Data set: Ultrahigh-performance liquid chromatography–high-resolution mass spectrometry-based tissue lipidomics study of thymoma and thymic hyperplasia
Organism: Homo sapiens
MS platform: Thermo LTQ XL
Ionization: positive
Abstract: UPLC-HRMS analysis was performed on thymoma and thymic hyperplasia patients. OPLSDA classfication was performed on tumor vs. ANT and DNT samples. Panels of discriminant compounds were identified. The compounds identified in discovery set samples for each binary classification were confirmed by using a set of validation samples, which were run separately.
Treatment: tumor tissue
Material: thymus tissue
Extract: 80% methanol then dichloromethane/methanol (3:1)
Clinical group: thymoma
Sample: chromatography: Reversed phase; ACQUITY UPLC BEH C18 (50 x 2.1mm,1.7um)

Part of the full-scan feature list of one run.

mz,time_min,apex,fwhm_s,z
516.329,0.57,1.7e4,8,-
251.185,0.57,1.7e4,4,-
200.164,0.57,1.6e4,4,-
258.110,0.57,1.6e4,8,-
580.247,0.57,1.4e4,5,-
295.178,0.57,1.4e4,4,-
193.142,0.57,1.3e4,8,-
378.320,0.57,1.3e4,11,-
342.153,0.57,1.3e4,4,-
146.117,0.57,1.2e4,7,-
190.911,0.57,1.2e4,4,-
235.180,0.57,1.2e4,4,-
169.076,0.57,1.2e4,5,-
234.206,0.57,1.2e4,4,-
541.267,0.57,8.3e3,5,-
212.164,0.57,7.7e3,4,-
312.301,0.57,6.5e3,8,-
196.904,0.57,5.6e3,5,-
266.151,0.58,6.8e4,4,-
544.360,0.58,5.3e4,4,-
243.207,0.58,4.0e4,5,-
285.253,0.58,2.5e4,4,-
566.269,0.58,2.2e4,8,-
409.160,0.58,2.2e4,4,-
770.398,0.58,2.0e4,4,-
550.273,0.58,1.8e4,8,-
256.190,0.58,1.3e4,6,-
552.289,0.58,1.2e4,5,-
585.284,0.58,1.1e4,5,-
568.284,0.58,1.1e4,4,-
226.180,0.58,9.8e3,4,-
552.326,0.58,8.4e3,4,-
387.179,0.60,4.6e4,5,-
196.827,0.60,3.9e4,13,-
770.384,0.60,2.4e4,4,1
147.112,0.60,2.0e4,13,-
632.412,0.60,1.9e4,4,-
254.211,0.60,1.8e4,6,-
474.282,0.60,1.7e4,9,-
175.118,0.60,1.7e4,12,-
416.220,0.60,1.5e4,8,-
476.274,0.60,1.2e4,10,-
839.335,0.61,5.9e4,4,-
660.443,0.61,5.2e4,5,1
240.196,0.61,2.7e4,6,-
534.280,0.61,2.6e4,10,-
460.301,0.61,2.3e4,8,-
460.238,0.61,1.9e4,8,-
460.231,0.61,1.7e4,7,-
244.227,0.61,1.7e4,6,-
340.281,0.61,1.6e4,4,-
660.454,0.61,1.4e4,5,-
429.316,0.61,1.4e4,4,-
406.357,0.61,1.3e4,7,-
260.258,0.61,1.3e4,6,-
224.107,0.61,1.2e4,5,-
818.405,0.61,9.5e3,4,1
274.289,0.63,7.8e4,6,1
192.138,0.63,3.9e4,5,-
518.308,0.63,2.8e4,8,-
433.251,0.63,2.3e4,11,-
616.417,0.63,1.7e4,6,-
244.227,0.63,1.5e4,6,-
534.316,0.63,1.4e4,6,-
486.282,0.63,1.1e4,6,-
476.262,0.63,1.1e4,7,-
532.264,0.63,1.0e4,11,-
256.255,0.63,9.6e3,7,-
200.070,0.63,8.5e3,5,-
103.111,0.63,7.0e3,5,-
275.269,0.64,3.4e4,5,-
560.332,0.64,3.0e4,6,-
851.392,0.64,2.8e4,4,1
478.318,0.64,2.2e4,4,-
108.060,0.64,2.0e4,7,-
404.213,0.64,1.8e4,6,-
319.310,0.64,1.6e4,6,-
542.284,0.64,1.6e4,9,-
242.211,0.64,1.5e4,6,-
275.263,0.64,1.2e4,7,-
588.384,0.64,1.1e4,8,3
503.308,0.64,1.0e4,5,-
196.909,0.64,9.9e3,10,-
196.748,0.64,8.3e3,11,-
278.128,0.64,7.1e3,5,-
196.829,0.66,5.0e4,5,-
283.741,0.66,3.5e4,11,-
273.493,0.66,3.4e4,16,-
275.282,0.66,3.0e4,8,-
198.711,0.66,3.0e4,4,-
483.246,0.66,2.9e4,6,-
256.227,0.66,2.6e4,6,-
536.331,0.66,2.5e4,7,-
785.512,0.66,2.3e4,7,-
501.278,0.66,2.0e4,12,-
301.284,0.66,1.3e4,10,-
256.246,0.66,1.3e4,7,-
115.068,0.66,1.2e4,8,-
851.540,0.66,1.1e4,5,2
256.251,0.66,1.1e4,8,-
